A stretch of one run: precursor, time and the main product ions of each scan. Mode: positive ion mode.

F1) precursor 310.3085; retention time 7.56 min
- major (above 50% of base peak): 310.3068
- moderate (10-50%): 308.2932
- minor (below 10%): 95.0748 107.0846 127.1093 128.1031 142.1237 170.1584 184.0785 198.1565 198.1857 237.2356 274.2593 281.2427

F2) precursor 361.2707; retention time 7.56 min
- major (above 50% of base peak): 163.0752
- moderate (10-50%): 123.0486 163.0285 164.0749 202.1156 215.1822 246.9206 279.2409 287.2273 301.1747 344.3452 359.1452 359.2400 359.2742

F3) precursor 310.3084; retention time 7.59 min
- major (above 50% of base peak): 310.3085
- moderate (10-50%): 291.1965 293.2097 308.2900
- minor (below 10%): 83.0877 97.1037 123.1198 159.1793 170.1549 191.1059 198.1791 209.1862 226.1956 293.2859

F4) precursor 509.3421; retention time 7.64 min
- major (above 50% of base peak): 509.3379
- moderate (10-50%): 507.3423
- minor (below 10%): 85.0981 186.9530 197.0788 228.1348 243.1750 247.1672 251.1423 266.1123 285.2442 337.2883 507.2473 507.4201

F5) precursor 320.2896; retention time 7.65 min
- major (above 50% of base peak): 320.2860
- moderate (10-50%): 103.0780 215.0728 218.1842
- minor (below 10%): 303.2943

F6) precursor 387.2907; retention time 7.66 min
- major (above 50% of base peak): 105.0363 123.0492
- moderate (10-50%): 283.2588 368.3316 370.3285 387.2934
- minor (below 10%): 106.0343 124.0532 125.0476 126.1243 179.1797 295.3170 323.3015 385.3287

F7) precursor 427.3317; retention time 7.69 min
- major (above 50% of base peak): 98.0646 121.1044 155.0816 163.1438 171.1114 185.1370 233.0814 255.1631 367.2339 393.3484 411.3414 425.2864 425.3138 425.3842

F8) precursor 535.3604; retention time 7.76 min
- major (above 50% of base peak): 533.3436 535.3595
- moderate (10-50%): 109.0961 177.1651 195.0693 208.0794 241.1352 251.1268 254.2445 280.1532 311.2499 418.3138 518.3466 532.3708

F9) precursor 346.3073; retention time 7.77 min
- major (above 50% of base peak): 346.3045
- moderate (10-50%): 163.0735 305.2469
- minor (below 10%): 105.0366 105.0680 106.0740 122.0845 163.0251 164.0789 170.1605 227.1067 284.2767 305.1292 305.1869

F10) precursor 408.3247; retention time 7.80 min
- major (above 50% of base peak): 406.3079
- moderate (10-50%): 105.0687 122.0973
- minor (below 10%): 99.1201 109.0957 154.0802 173.1386 186.1243 189.1570 209.1118 225.1535 292.7130 391.3314 406.2252

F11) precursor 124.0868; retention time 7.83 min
- major (above 50% of base peak): 124.0837
- moderate (10-50%): 115.9397

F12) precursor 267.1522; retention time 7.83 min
- major (above 50% of base peak): 267.1555
- minor (below 10%): 124.1239 127.0773 153.1288 153.1627 165.1266 169.1388 174.0604 181.1296 190.1621 235.1143 247.2325 248.2334 265.2444

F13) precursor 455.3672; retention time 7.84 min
- major (above 50% of base peak): 455.3635
- moderate (10-50%): 84.0464 97.1040 109.0657 159.1075 199.1495 214.1702 234.8949 313.2764 353.1988 399.3260 409.3354 453.3268 453.3513

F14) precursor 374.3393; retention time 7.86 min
- major (above 50% of base peak): 374.3401
- moderate (10-50%): 88.1066 105.0229 107.0887 145.0902 149.0512 157.0948 170.1528 175.1375 185.1311 190.1580 197.1786 269.2144 372.3646

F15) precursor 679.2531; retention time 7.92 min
- major (above 50% of base peak): 337.1049 365.1332
- moderate (10-50%): 366.1262 677.4734
- minor (below 10%): 95.0878 101.0866 151.1057 191.1090 326.2081 331.2097 338.0997 367.1235 676.3898 677.4227

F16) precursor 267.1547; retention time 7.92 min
- major (above 50% of base peak): 98.9842 249.1367 250.1570
- moderate (10-50%): 265.1422

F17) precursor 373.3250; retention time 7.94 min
- major (above 50% of base peak): 105.0725 122.1001 334.3013
- moderate (10-50%): 106.0754 111.1130 127.1079 147.0918 147.9907 149.1359 189.1314 199.1547 203.1769 262.2090 263.2368

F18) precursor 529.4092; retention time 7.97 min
- major (above 50% of base peak): 529.4036
- moderate (10-50%): 527.3558
- minor (below 10%): 199.1235 227.1225 241.9348 249.1040 281.1509 306.2418 310.3026 435.3283 449.3464 467.3108 526.4376 527.3057

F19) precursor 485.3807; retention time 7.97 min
- major (above 50% of base peak): 485.3782
- minor (below 10%): 100.0661 123.1182 191.1051 227.1283 249.1270 257.1736 272.1981 279.2174 464.4195 467.3439 482.3468 483.3515 483.4161

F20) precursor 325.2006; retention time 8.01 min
- major (above 50% of base peak): 325.2000
- moderate (10-50%): 239.2341 305.2480 323.2859
- minor (below 10%): 170.1282 171.1354 209.1181 236.2018 247.2263 267.1174 282.2803 283.1884 323.1624 323.2265

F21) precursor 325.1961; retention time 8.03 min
- major (above 50% of base peak): 325.1979
- moderate (10-50%): 107.0567 173.1203 265.1923 265.2529
- minor (below 10%): 161.1085 227.1363 237.7557 273.1463 298.3081 323.1345 323.1666 323.2924 323.3275

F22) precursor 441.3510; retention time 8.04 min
- major (above 50% of base peak): 439.3596 441.3536
- moderate (10-50%): 113.1137 123.1202 147.1138 163.1068 233.0767 242.1226 329.2398 383.3117 397.3351 422.3672 423.3438 439.3260

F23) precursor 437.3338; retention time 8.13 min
- major (above 50% of base peak): 97.0969 122.0893 154.1192 156.1460 203.1744 235.1771 238.1968 273.1975 319.2997 381.3460 419.2831 419.3502 420.2930 435.3891

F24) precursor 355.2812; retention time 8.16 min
- major (above 50% of base peak): 79.0183 113.0894 191.1542 239.2207 314.2917 338.1782 350.2939
- moderate (10-50%): 97.0984 172.1987 240.0225 251.2963 301.0039 316.9965 353.2796

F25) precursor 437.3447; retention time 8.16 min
- major (above 50% of base peak): 101.0362 103.0775 113.0938 122.0953 149.0505 154.1309 175.1344 183.0985 233.1945 271.2603 273.2549 397.2276 417.3273 419.3829

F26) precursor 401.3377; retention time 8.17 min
- major (above 50% of base peak): 401.3354
- moderate (10-50%): 365.3284 399.3134 399.3552
- minor (below 10%): 135.0995 161.1029 173.1247 177.1312 205.1951 208.1082 229.1496 381.3561 382.3522 383.3206

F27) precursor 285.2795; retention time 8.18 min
- major (above 50% of base peak): 101.1028 113.1246 163.1540 167.1331 168.1431 171.0751 178.1729 181.1573 215.1304 229.1910
- moderate (10-50%): 187.1097 187.2039

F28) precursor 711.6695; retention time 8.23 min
- major (above 50% of base peak): 326.3431 386.3402
- moderate (10-50%): 327.3271 327.3452 387.3517 709.4308 709.5185
- minor (below 10%): 283.1509 315.2377 386.2358 388.3591 453.2046 573.2301 708.4944

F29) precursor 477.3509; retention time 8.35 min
- major (above 50% of base peak): 477.3449
- moderate (10-50%): 109.0945 437.3406 475.3805
- minor (below 10%): 151.0384 177.0803 184.1192 193.0857 207.1337 267.2126 337.1006 349.3024 435.3305 455.2942

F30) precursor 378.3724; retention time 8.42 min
- major (above 50% of base peak): 378.3761
- moderate (10-50%): 109.1007 143.1262 170.1577 207.1635 209.2008 224.1975 273.2389 280.1626 280.2429 362.1693 363.3104
- minor (below 10%): 114.9202 361.3245

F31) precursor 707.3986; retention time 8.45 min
- major (above 50% of base peak): 365.1376 707.3945
- moderate (10-50%): 175.1499 337.0947 352.3560 366.1259 367.3383 413.2764 453.2375 651.3200 704.4664 704.5298 705.4546 705.4888

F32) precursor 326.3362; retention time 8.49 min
- major (above 50% of base peak): 326.3383
- moderate (10-50%): 256.2625
- minor (below 10%): 96.9164 110.1076 171.1121 256.2295 257.2649 263.8699 269.1291 284.3041 313.2666 324.3257 324.3799

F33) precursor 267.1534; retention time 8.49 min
- major (above 50% of base peak): 267.1536
- moderate (10-50%): 107.0845 249.1904
- minor (below 10%): 249.1163

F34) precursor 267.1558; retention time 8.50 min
- major (above 50% of base peak): 267.1552
- minor (below 10%): 123.0910 164.0624 165.1366 181.1160 198.7800 207.1530 233.8326 249.1181 250.1183 252.1031 265.1254

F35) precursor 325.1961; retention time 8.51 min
- major (above 50% of base peak): 325.1964
- moderate (10-50%): 256.2619
- minor (below 10%): 143.1022 199.0649 199.1039 209.1465 323.2928

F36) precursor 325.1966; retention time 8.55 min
- major (above 50% of base peak): 325.1989
- moderate (10-50%): 111.0841 256.2530 256.2734 257.2714 323.3201
- minor (below 10%): 127.1106 149.0630 243.1860 248.2447 259.1855 307.2733 323.1177 323.1498

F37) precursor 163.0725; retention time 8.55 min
- major (above 50% of base peak): 163.0736
- moderate (10-50%): 105.0336

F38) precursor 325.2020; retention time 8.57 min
- major (above 50% of base peak): 256.2625 267.2331
- moderate (10-50%): 198.0942 203.1812 237.1481 257.2703 269.2507 281.7754 286.2873 323.3219

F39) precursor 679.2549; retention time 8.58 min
- major (above 50% of base peak): 365.1378
- moderate (10-50%): 337.1003 338.1050 366.1347 677.3894 677.4294 677.4878
- minor (below 10%): 171.1410 287.1761 320.2025 341.2634 407.3730 619.5281 676.4510

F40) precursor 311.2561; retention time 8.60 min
- major (above 50% of base peak): 189.1190 209.1086 223.0660 293.1771 293.2010 309.2123

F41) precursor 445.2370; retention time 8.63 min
- major (above 50% of base peak): 443.3236
- moderate (10-50%): 95.0913 107.0867 111.1074 153.1558 177.1490 203.1658 221.1502 243.1997 289.1756 315.0992 317.2487 425.4288 427.3650

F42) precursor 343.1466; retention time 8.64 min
- major (above 50% of base peak): 163.0715
- moderate (10-50%): 105.0239 164.0550 187.0787 193.1655 207.1428 229.1897 325.1745 341.0489 341.1607 341.2506
- minor (below 10%): 105.0510 106.0350 171.0556

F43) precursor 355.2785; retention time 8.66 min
- major (above 50% of base peak): 355.2804
- moderate (10-50%): 284.2917 285.2928
- minor (below 10%): 118.0829 158.1538 161.1349 170.1573 222.0586 229.1537 310.8448 311.1560 332.1064 353.2750 353.3065

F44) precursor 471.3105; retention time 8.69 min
- major (above 50% of base peak): 471.3100
- moderate (10-50%): 161.1318 171.1198 175.1499 195.2100 415.4068 469.3173
- minor (below 10%): 177.1181 261.0709 282.1719 317.2573 435.3430 457.2962 469.4324

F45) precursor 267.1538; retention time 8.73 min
- major (above 50% of base peak): 267.1516
- minor (below 10%): 249.1306 265.1834

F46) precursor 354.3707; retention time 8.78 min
- major (above 50% of base peak): 352.3549
- moderate (10-50%): 144.1455 186.1688 222.0120 222.0455 240.2105 281.2368 284.2571 284.2980 286.3059 296.2940 301.1940 352.1838 352.3220

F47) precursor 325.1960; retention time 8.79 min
- major (above 50% of base peak): 325.1979
- moderate (10-50%): 256.2610
- minor (below 10%): 76.9675 177.1540 196.1422 207.1370 235.1682 257.2842 265.1504 279.2366 282.0859 307.1711 323.1448 323.1770

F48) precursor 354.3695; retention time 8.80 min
- major (above 50% of base peak): 170.1407 284.2951 352.3553
- moderate (10-50%): 186.8996 187.1333 218.0872 255.2432 284.2228 285.2836 310.2789 337.1808 337.2278
- minor (below 10%): 149.0978 305.7901

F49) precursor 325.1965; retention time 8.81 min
- major (above 50% of base peak): 325.1973
- moderate (10-50%): 251.2429
- minor (below 10%): 137.0939 178.1732 190.0887 213.0556 255.0596 256.2388 267.1328 321.7317 323.1829

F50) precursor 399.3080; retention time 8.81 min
- major (above 50% of base peak): 83.0869 110.0931 218.1636 232.1716 241.1957 247.2416 291.2148 397.2863
- moderate (10-50%): 120.0837 214.1824 342.2701 380.2798 382.2093 397.1931

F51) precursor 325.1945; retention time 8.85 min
- major (above 50% of base peak): 88.1136 256.2358 268.1516 269.2224 323.1799 323.3012

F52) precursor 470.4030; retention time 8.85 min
- major (above 50% of base peak): 429.3673 430.3691
- moderate (10-50%): 175.1492 189.1277 201.1298 203.1534 244.1810 261.1034 301.2944 353.3346 359.3163 411.3588 412.3599 429.2917

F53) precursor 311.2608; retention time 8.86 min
- major (above 50% of base peak): 135.0753 161.1025 175.1516 205.1154 265.2462 280.2358 295.1959
- moderate (10-50%): 169.1640 179.0940 237.1783 239.1983 256.2623 288.0333 309.2566

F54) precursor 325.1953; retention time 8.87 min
- major (above 50% of base peak): 325.1971
- moderate (10-50%): 90.9723 99.0456 163.0721 213.0559 240.1995 256.2068 256.2379 266.1528 306.3323 307.3099 309.2195 323.1620

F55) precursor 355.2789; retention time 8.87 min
- major (above 50% of base peak): 355.2831
- moderate (10-50%): 353.3289 353.3564
- minor (below 10%): 173.0932 222.0624 235.2130 252.1675 282.2599 284.2971 285.3026 352.3615 353.2843

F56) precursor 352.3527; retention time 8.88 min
- major (above 50% of base peak): 352.3555
- moderate (10-50%): 127.1134 134.0798 135.1207 170.1501 211.1256 222.0394 228.2043 254.2430 310.2881 350.3435
- minor (below 10%): 212.1973

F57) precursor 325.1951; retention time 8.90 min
- major (above 50% of base peak): 325.1982
- moderate (10-50%): 88.1170 225.1402 240.2706 257.2703 323.1436 323.2109
- minor (below 10%): 162.1964 177.1615 307.1926 323.1782

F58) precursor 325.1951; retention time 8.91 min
- major (above 50% of base peak): 325.1968
- moderate (10-50%): 256.2599 323.1813
- minor (below 10%): 169.0815 170.1546 185.1494 224.9859 265.1912 265.2502 269.1417 291.1873 307.2057 323.3005

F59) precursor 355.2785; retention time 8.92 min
- major (above 50% of base peak): 355.2767
- moderate (10-50%): 353.3572
- minor (below 10%): 119.0786 171.1040 184.1711 262.1882 299.2319 308.8739 319.1826 353.2309 353.2606 353.3036

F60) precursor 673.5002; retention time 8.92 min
- major (above 50% of base peak): 673.4939
- moderate (10-50%): 335.1776 339.2802 357.2348 357.2827 670.5154 671.5175
- minor (below 10%): 175.1228 179.1231 262.1848 283.2704 377.3257 556.4382 653.5384

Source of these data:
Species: Homo sapiens
Mass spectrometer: maXis
Study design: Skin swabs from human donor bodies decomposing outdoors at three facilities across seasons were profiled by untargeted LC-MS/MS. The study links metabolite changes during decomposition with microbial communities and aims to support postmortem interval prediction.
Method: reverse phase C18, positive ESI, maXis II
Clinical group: deceased
Treatment: decomposition of donor body outdoors
Extract: 80% methanol
Material: skin swab
Title: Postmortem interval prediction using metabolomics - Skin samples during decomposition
